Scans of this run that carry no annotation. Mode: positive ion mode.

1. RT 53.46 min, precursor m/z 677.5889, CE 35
mass/charge: 369.2296,523.1809,620.8472,642.3925,650.8187,669.2736
Abundance: 100,29,23,29,28,47

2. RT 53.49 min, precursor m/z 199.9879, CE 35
mass/charge: 158.9010,182.0884
Abundance: 100,8

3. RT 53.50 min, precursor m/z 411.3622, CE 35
mass/charge: 122.9668,162.8495,239.1384,247.2798,275.3154,309.1846,313.3743,352.6574,370.3259,381.2178,393.3592,406.0670
Abundance: 5,4,5,7,5,9,5,8,15,4,100,4

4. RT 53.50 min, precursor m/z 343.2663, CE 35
mass/charge: 302.1459,307.2991,314.3646,325.2867
Abundance: 8,5,50,100

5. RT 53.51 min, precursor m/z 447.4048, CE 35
mass/charge: 165.0387,184.9607,254.9758,313.0542,363.9663,390.3712,402.2916,403.9934,419.4568,425.3532,429.3326
Abundance: 14,12,51,49,10,11,11,11,23,26,100

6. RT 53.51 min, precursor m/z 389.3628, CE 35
mass/charge: 163.1282,203.2188,254.9150,276.7764,283.1660,313.1832,315.3441,326.3119,345.2996,346.1055,347.9923,365.9577,371.2072,374.3443
Abundance: 20,8,58,8,24,60,8,13,14,11,16,23,100,10

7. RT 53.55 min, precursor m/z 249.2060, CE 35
mass/charge: 100.9456,116.9202,173.0264,175.0504,203.0652,208.0281,231.0801
Abundance: 5,19,100,11,5,5,19

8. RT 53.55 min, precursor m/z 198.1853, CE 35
mass/charge: 68.8959,71.9108,80.8859,82.9561,85.9631,92.9520,94.9671,107.0358,111.0107,114.0036,121.0536,128.0323,156.9488,180.1066
Abundance: 47,34,61,100,28,62,44,57,47,39,47,33,26,44

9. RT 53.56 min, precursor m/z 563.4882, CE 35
mass/charge: 234.2015,247.2234,255.1071,313.2156,348.9709,371.2635,413.0065,429.3888,489.2791,500.9893,503.1848,517.0829,545.2344,554.0875
Abundance: 22,12,39,62,14,16,12,9,21,28,63,10,100,29

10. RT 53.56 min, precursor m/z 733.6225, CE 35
mass/charge: 311.3508,369.3001,621.7160,645.3209,712.8571,716.7673,718.0800
Abundance: 29,51,31,87,61,100,70

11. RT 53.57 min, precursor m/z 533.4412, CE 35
mass/charge: 207.2114,420.8553,435.4163,436.3214,470.0977,487.9651,491.5139,516.4890,520.2669
Abundance: 38,42,100,62,42,34,42,86,30

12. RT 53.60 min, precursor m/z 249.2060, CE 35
mass/charge: 100.8831,114.9360,116.9347,172.9528,174.9950,203.0981,208.1341,231.0629
Abundance: 9,41,7,100,13,6,4,26

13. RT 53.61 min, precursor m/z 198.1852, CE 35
mass/charge: 68.9401,81.0069,82.8949,92.9825,95.0061,96.9461,99.9799,106.9994,110.9908,113.9610,121.0565,125.0178,128.1356,180.1354
Abundance: 30,37,85,38,28,100,34,64,20,28,48,15,33,29

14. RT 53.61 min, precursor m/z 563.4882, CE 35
mass/charge: 233.0486,299.1204,313.1853,371.1517,381.4573,459.0264,504.3947,527.1592,545.3546,546.3444
Abundance: 14,30,42,100,22,10,15,12,26,16

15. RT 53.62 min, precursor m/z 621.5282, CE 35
mass/charge: 430.1489,529.7267,545.1771,575.2465,579.8183,598.7812,603.7489
Abundance: 31,57,50,100,31,31,37

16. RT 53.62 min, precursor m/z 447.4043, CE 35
mass/charge: 168.1625,255.0528,278.2352,280.1716,300.2451,313.1594,349.3782,356.2700,362.4206,375.2161,388.8584,419.9419,429.3720,436.8056
Abundance: 11,55,14,11,13,49,11,14,10,11,13,10,100,16

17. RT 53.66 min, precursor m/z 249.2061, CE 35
mass/charge: 100.9752,114.9225,116.9685,173.0388,174.9579,203.0773,231.0765
Abundance: 9,35,6,100,11,6,21

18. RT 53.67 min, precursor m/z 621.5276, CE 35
mass/charge: 230.1270,251.2651,255.2050,264.2702,310.2344,313.0635,370.9293,489.2483,525.0553,575.6072,577.0561,593.5385,604.0901,611.3481
Abundance: 18,17,45,25,15,31,21,26,18,44,17,19,100,18

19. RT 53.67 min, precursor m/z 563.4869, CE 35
mass/charge: 190.1810,254.9955,313.1010,324.1962,325.1826,371.3036,375.0391,389.2064,396.2487,542.2054,543.2713,545.4460,546.9860,553.8970
Abundance: 16,80,55,24,16,27,19,28,20,16,30,100,16,34

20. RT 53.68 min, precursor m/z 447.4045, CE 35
mass/charge: 175.1049,181.1379,212.9430,255.2948,263.2126,313.0289,382.8182,401.3672,405.9229,419.3028,429.3380,430.2884,437.6569,438.9565
Abundance: 22,16,16,44,16,58,24,31,13,20,100,37,33,19

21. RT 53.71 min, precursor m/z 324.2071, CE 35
mass/charge: 268.1588
Abundance: 100

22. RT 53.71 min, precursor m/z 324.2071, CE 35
mass/charge: 212.0814,268.1353,269.2266,307.3136
Abundance: 4,100,57,6

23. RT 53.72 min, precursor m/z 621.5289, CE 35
mass/charge: 310.3199,312.9908,429.2059,471.8662,519.1385,524.5031,564.6688,576.1047,603.1292,603.8347,604.4763
Abundance: 12,54,19,24,22,32,22,19,100,15,16

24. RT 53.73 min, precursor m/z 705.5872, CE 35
mass/charge: 381.2964,623.3605,659.1836,670.0610
Abundance: 78,100,79,68

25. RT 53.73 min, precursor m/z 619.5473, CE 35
mass/charge: 253.1303,336.9207,366.9930,371.6638,485.1084,505.0734,507.3148,517.4397,521.6661,560.1699,598.4777,601.3486
Abundance: 28,36,52,57,100,28,28,30,28,49,33,71

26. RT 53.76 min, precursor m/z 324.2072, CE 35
mass/charge: 268.1303
Abundance: 100

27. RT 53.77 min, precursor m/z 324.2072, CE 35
mass/charge: 212.1207,268.1295,269.1627,307.2873
Abundance: 4,100,43,6

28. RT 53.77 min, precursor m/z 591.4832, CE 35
mass/charge: 283.0831,309.3634,341.2717,352.7642,407.1507,441.2280,519.9700,527.9814,545.1082,550.3785,563.4424,565.1041,573.6408
Abundance: 10,100,4,10,6,6,6,5,8,8,6,12,27

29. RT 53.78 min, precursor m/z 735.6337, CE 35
mass/charge: 405.4257,484.8768,687.1889,703.0582
Abundance: 29,40,43,100

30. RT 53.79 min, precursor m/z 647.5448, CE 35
mass/charge: 432.9698,461.4929,516.5548,541.5267,583.4852,586.0728,602.0089,607.4907,627.0587,629.1373,633.4681
Abundance: 60,68,76,61,49,76,81,49,100,60,83

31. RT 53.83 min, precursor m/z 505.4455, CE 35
mass/charge: 255.0551,309.3562,312.8083,360.3523,369.1398,441.5410,447.1349,459.3706,460.4335,461.7690,474.5571,485.6987,486.9612,496.7309
Abundance: 100,30,71,39,36,27,61,59,59,27,54,36,33,33

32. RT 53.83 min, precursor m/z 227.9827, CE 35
mass/charge: 186.9545,191.1686,209.0446,210.1606
Abundance: 100,4,11,8

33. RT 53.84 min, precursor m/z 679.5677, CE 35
mass/charge: 353.2266,369.2787,398.9563,455.5024,589.9108,633.2178,655.4007,662.2370
Abundance: 38,84,95,84,100,53,53,64

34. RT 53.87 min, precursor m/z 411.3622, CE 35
mass/charge: 156.9864,159.1680,171.0570,175.0111,185.2007,191.1653,239.2236,321.1882,331.0345,383.2971,393.4173,399.4420,402.2867,402.9433
Abundance: 8,5,6,5,11,12,7,7,8,15,100,14,10,5

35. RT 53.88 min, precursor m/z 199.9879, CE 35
mass/charge: 158.8931,181.1341,182.1365
Abundance: 100,5,7

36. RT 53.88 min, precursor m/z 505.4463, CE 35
mass/charge: 245.1890,254.9780,311.2238,313.0915,342.9290,417.1548,444.3043,459.4861,474.7437,487.4367,488.4487,497.9328
Abundance: 15,92,17,100,23,20,12,18,23,46,21,21

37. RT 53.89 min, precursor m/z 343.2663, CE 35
mass/charge: 135.1361,150.8620,159.1374,163.1379,185.0806,211.2083,233.1877,247.2523,272.9341,287.2030,301.9268,305.7675,307.3838,315.3892
Abundance: 11,13,15,28,20,11,22,47,17,30,100,19,68,99

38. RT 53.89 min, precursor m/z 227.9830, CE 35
mass/charge: 186.9367,209.0197,210.0931
Abundance: 100,8,12

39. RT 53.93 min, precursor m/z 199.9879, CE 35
mass/charge: 158.8227
Abundance: 100

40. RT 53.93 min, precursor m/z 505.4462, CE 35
mass/charge: 173.8402,255.2460,313.2281,351.9330,387.1031,452.3730,454.4419,461.0091,464.2353,469.1122,477.8773
Abundance: 21,46,100,27,19,30,14,15,17,21,40

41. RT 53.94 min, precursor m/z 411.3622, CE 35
mass/charge: 145.1011,149.0283,154.1814,157.0923,197.2251,217.0418,243.1854,286.3135,349.0353,351.2649,379.3387,388.2061,393.2950,401.9131
Abundance: 7,10,6,30,6,9,11,7,6,6,8,6,100,7

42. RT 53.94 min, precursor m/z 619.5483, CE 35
mass/charge: 290.0913,309.2678,311.0955,375.1917,380.8203,541.8651,565.4507,578.0576,602.4790,610.3002
Abundance: 51,72,47,59,43,34,55,100,55,83

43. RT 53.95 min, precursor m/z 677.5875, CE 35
mass/charge: 311.2866,369.4033,439.3538,509.7780,619.6480,659.4106
Abundance: 29,47,26,33,33,100

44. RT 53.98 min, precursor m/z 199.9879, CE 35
mass/charge: 158.8417,171.7980,181.9688
Abundance: 100,4,10

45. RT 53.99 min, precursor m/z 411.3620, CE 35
mass/charge: 145.0701,148.9574,156.0552,156.9983,239.1354,269.3044,271.1582,295.3418,300.1607,300.8716,352.2603,383.6936,393.2795,394.2366
Abundance: 6,5,7,23,10,4,4,8,4,4,10,6,100,6

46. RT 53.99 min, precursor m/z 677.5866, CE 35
mass/charge: 196.9993,341.1460,389.2795,457.2679,503.4098,619.0540,632.1573,636.4011,646.2128,656.1794,659.1844
Abundance: 29,33,26,70,76,89,42,39,60,61,100

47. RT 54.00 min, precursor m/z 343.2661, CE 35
mass/charge: 255.0920,301.8216,314.3747,325.3085
Abundance: 4,8,50,100

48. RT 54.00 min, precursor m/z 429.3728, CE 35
mass/charge: 185.0060,275.2629,303.2339,367.2234,369.4355,371.3412,375.9462,383.3978,386.2085,392.3943,393.4641,410.7081,411.4825,412.4620
Abundance: 7,8,5,7,8,10,7,16,6,13,29,9,100,6

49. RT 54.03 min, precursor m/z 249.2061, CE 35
mass/charge: 101.0639,114.9289,116.9786,173.0374,174.9577,231.1879
Abundance: 9,36,14,100,12,16

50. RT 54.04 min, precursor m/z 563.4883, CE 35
mass/charge: 183.2222,233.2569,254.9902,310.3586,312.2946,313.1761,324.3522,327.3846,466.1900,519.1717,528.2100,534.9356,545.4276,554.4740
Abundance: 20,25,62,18,28,100,45,28,21,23,23,41,82,30

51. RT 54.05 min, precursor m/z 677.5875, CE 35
mass/charge: 291.1909,369.0363,508.4836,543.2321,605.3478,613.7051,637.8427,650.9139,668.6509
Abundance: 35,44,48,22,28,28,28,100,37

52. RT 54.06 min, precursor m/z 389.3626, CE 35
mass/charge: 160.0861,254.9337,256.9571,313.1726,315.0524,331.4024,335.1901,341.1623,343.2504,347.8713,365.9198,371.1452,374.0520,380.4430
Abundance: 17,87,8,100,10,12,8,8,18,30,7,91,16,12

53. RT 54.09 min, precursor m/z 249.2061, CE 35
mass/charge: 100.9016,114.8986,117.0273,172.9604,174.9479,208.0452,231.0556
Abundance: 6,39,11,100,13,7,11

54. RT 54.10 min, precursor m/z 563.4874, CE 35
mass/charge: 269.1327,313.1453,324.7747,326.9376,361.4106,401.2159,462.6989,479.3424,516.7115,526.8380,544.6492,545.4306,546.2543,551.0589
Abundance: 53,100,20,23,19,25,32,19,24,19,43,70,32,43

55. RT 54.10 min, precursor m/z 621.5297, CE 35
mass/charge: 213.1606,255.3057,261.0695,270.8170,273.2597,291.1696,313.3146,417.3931,570.3332,575.8445
Abundance: 80,100,75,38,54,49,48,80,49,74

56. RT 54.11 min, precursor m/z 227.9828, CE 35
mass/charge: 186.8463,191.1358,209.0673,210.0490
Abundance: 100,4,11,7

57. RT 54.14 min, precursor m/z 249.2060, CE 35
mass/charge: 114.9069,116.9500,173.0125,175.0799,193.1119,207.8624,231.1275
Abundance: 28,19,100,12,5,7,19

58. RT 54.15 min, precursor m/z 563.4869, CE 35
mass/charge: 196.9729,255.0584,309.6976,313.2692,349.1826,447.2573,505.4636,517.1021,517.8746,521.3821,534.8278,542.0549,545.2430,546.9262
Abundance: 22,100,26,65,21,18,23,29,18,20,17,36,87,53

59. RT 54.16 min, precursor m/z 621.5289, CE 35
mass/charge: 217.1636,313.2510,370.7380,384.8105,432.7293,459.4351,483.0946,518.5599,559.3774,561.7526,575.0121,578.1396,589.5131,602.8842
Abundance: 25,100,74,33,41,27,25,38,23,31,13,33,31,80

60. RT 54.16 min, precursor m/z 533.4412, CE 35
mass/charge: 253.0179,282.2552,287.3375,294.3115,340.9419,400.6653,447.1805,448.2501,476.6928,515.1766
Abundance: 57,100,33,35,73,32,63,23,32,75

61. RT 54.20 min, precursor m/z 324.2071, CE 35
mass/charge: 268.1594
Abundance: 100

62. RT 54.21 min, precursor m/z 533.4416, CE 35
mass/charge: 229.1067,232.9994,235.2773,238.0980,360.8989,487.3112,501.4032,515.3362,516.2344,531.7658
Abundance: 12,15,11,15,22,46,15,100,32,15

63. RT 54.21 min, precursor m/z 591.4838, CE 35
mass/charge: 262.2967,303.1362,309.3540,321.0837,325.3759,341.2249,405.0671,485.0682,495.1115,515.4122,533.4772,571.0727,579.8950,581.9664
Abundance: 6,7,100,7,6,7,13,6,6,7,6,13,11,14

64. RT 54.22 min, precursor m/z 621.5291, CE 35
mass/charge: 273.2416,326.3218,357.0613,503.4626,523.4379,540.6714,566.0315,580.6073,585.6254,601.8941,603.7814,606.2021,611.4921,613.2460
Abundance: 25,38,19,27,51,49,27,32,46,38,100,30,32,38

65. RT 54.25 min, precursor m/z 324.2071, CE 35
mass/charge: 268.1348
Abundance: 100

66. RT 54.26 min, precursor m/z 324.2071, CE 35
mass/charge: 268.1304,269.1706,307.1390
Abundance: 100,42,5

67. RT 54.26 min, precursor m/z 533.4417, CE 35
mass/charge: 242.9522,282.3259,310.3761,370.7269,375.3493,421.0635,461.3823,468.9813,472.4061,475.2114,489.3121,498.2333,501.3965,515.2991
Abundance: 42,25,32,35,32,42,42,35,35,48,42,77,59,100

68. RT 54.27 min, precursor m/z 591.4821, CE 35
mass/charge: 291.2745,309.3562,413.8627,476.9545,497.7519,525.4100,555.2240,563.5854,573.3499,583.0776
Abundance: 19,100,23,12,12,31,26,33,26,20

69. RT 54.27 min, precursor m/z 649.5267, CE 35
mass/charge: 340.9833,393.4587,508.4351,524.1193,562.1713,569.3658,613.8244,621.2129,627.4040,632.1910
Abundance: 37,41,100,56,57,80,41,33,37,81

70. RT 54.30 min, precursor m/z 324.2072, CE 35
mass/charge: 268.1616
Abundance: 100

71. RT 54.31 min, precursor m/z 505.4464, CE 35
mass/charge: 250.2242,312.9974,338.7525,364.4429,367.0494,371.2730,393.6656,401.3463,447.4186,451.0043,458.8249,460.3312,487.0529,501.4799
Abundance: 28,47,30,19,20,29,17,22,32,24,32,42,100,17

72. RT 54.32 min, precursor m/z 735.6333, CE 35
mass/charge: 369.0278,397.0788,427.1285,509.5487,598.4265,613.0424,675.9921,689.5656,694.7997,703.8497,707.4531
Abundance: 35,56,21,38,91,76,39,27,46,100,29

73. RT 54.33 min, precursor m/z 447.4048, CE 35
mass/charge: 223.1209,253.2279,255.1587,295.2915,307.2740,308.1440,313.0653,369.2989,373.7543,383.3911,400.1305,419.0233,429.4239,430.0924
Abundance: 10,10,16,16,15,14,61,10,15,11,13,16,100,13

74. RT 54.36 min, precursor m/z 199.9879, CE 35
mass/charge: 82.9484,158.8563,182.0929
Abundance: 6,100,8

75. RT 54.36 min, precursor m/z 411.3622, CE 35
mass/charge: 145.0264,149.1790,170.8336,187.2030,201.2375,217.2480,252.3015,253.2205,257.1355,281.1197,352.2851,393.3596,394.2343,398.7382
Abundance: 8,10,9,6,8,10,7,21,13,8,7,100,9,8

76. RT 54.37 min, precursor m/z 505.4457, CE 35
mass/charge: 193.1338,310.3339,313.2960,327.3815,336.3653,404.1684,429.0790,435.4663,441.3540,477.2173,487.4747,488.3880
Abundance: 18,21,44,13,16,13,32,35,24,63,100,33

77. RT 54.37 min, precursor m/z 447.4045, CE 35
mass/charge: 139.8691,143.0275,290.9753,313.2003,389.9534,401.6799,406.6849,411.2426,425.2604,427.3555,429.2409,437.7669,445.8206
Abundance: 8,5,6,33,13,7,6,13,8,19,100,6,8

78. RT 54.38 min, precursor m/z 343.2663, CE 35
mass/charge: 153.0603,164.0610,168.8594,190.0424,229.2691,247.2817,257.0883,286.9336,294.9653,298.1527,301.9061,306.1752,319.0330,334.2709
Abundance: 31,25,25,56,23,35,29,66,29,27,100,31,71,34

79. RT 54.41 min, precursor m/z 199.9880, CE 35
mass/charge: 158.8755
Abundance: 100

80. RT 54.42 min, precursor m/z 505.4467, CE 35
mass/charge: 193.1346,213.0151,217.2165,309.7856,313.2750,338.8464,418.9692,447.3741,461.1784,473.1084,481.3536,486.3594,487.3022,488.5919
Abundance: 18,21,18,15,100,22,16,18,22,46,30,19,21,15

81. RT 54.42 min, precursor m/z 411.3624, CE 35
mass/charge: 157.1235,163.1961,189.1122,271.1253,294.3690,299.3246,309.3817,310.2075,331.2778,352.1025,353.1749,383.2853,387.7579,393.4023
Abundance: 28,10,7,25,9,7,8,7,7,17,11,27,15,100

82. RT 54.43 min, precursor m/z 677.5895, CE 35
mass/charge: 290.8910,369.3062,503.4469,576.4723,579.5854,640.3125,641.3013,659.4201
Abundance: 41,57,49,29,49,100,49,94

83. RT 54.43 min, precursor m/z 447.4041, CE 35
mass/charge: 175.1209,255.1614,292.1629,309.0580,312.7101,325.1865,340.4157,371.0875,372.8842,384.3940,411.3598,412.1966,428.7690,429.5204
Abundance: 42,89,26,34,78,22,24,63,24,60,87,34,66,100

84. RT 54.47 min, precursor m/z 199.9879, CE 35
mass/charge: 158.9411,182.0980
Abundance: 100,6

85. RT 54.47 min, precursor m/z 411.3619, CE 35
mass/charge: 156.9767,163.1964,168.9562,191.2174,196.8842,253.2475,299.2859,315.3087,365.3991,379.2494,383.2761,393.3798,394.9855,403.1479
Abundance: 14,5,7,9,5,13,11,5,8,6,6,100,6,10

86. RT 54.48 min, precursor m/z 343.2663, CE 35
mass/charge: 130.8485,174.9292,211.1172,212.9771,244.9824,247.1990,271.1131,285.0984,287.2930,297.1757,302.0268,307.2559,322.0976,331.8336
Abundance: 13,26,14,22,13,26,44,21,18,35,100,79,16,17

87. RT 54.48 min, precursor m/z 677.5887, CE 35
mass/charge: 311.2503,313.2304,369.1960,619.0997,659.4193,660.1665,663.6223
Abundance: 96,100,81,77,33,65,57

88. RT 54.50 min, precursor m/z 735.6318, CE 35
mass/charge: 311.1396,369.2119,465.5310,500.3060,564.0396,693.8333,707.5176,725.8951
Abundance: 38,38,38,58,64,42,100,76

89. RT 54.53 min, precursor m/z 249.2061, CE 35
mass/charge: 114.9146,116.9740,173.0156,175.0096,203.2082,207.9519,231.2226
Abundance: 31,10,100,7,6,4,12

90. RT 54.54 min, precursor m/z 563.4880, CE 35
mass/charge: 202.7813,213.1367,255.2839,313.1531,342.8070,409.7598,443.5165,457.2749,517.2622,527.2326,541.3348,544.9629,548.1086
Abundance: 35,28,100,35,25,26,47,56,41,56,76,35,53

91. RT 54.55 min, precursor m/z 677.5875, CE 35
mass/charge: 309.3049,323.1626,369.3331,427.2752,482.4164,503.4000,597.3213,630.8484,634.2654,636.4586,647.8542,659.7192,661.1493
Abundance: 31,22,22,86,37,45,25,74,40,45,31,100,61

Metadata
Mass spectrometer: LTQ-FT (Thermo Fisher Scientific)
Run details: blank or medium control
Study: LC-MS analysis of parsley
